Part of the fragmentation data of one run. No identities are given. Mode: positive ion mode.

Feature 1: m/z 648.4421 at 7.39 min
117.089:5 337.105:100 338.110:21 339.111:3 567.461:5 585.472:4 648.442:49

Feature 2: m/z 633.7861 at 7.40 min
108.082:100 117.087:42 166.124:23 175.133:26 186.120:23 195.803:24 215.155:33 233.173:41 273.184:32 621.412:23

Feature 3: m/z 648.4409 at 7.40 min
175.134:4 337.104:100 338.108:10 648.443:43

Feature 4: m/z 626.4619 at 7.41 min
108.082:9 117.087:11 137.104:4 175.132:6 233.174:7 245.935:5 541.010:6 622.033:6 623.031:100 624.032:31

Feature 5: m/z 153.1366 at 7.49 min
111.062:2 112.085:2 153.137:100

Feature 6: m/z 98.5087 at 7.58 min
87.000:100 87.070:11 90.936:14 95.007:10 96.006:88 97.007:9

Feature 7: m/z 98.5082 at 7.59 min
77.995:16 87.000:100 90.940:5 96.006:85

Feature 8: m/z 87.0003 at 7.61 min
86.002:30 86.959:9 87.001:100 87.086:12

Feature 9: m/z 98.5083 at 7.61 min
80.009:9 87.000:100 87.075:7 88.000:21 88.949:6 89.934:6 90.943:5 96.006:70 97.006:8

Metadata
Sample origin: Homo sapiens
Mass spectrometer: maXis
Study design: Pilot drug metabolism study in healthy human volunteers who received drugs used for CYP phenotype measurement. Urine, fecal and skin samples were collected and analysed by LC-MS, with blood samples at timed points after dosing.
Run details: material: skin; clinical group: healthy
Data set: DrugMetabolism
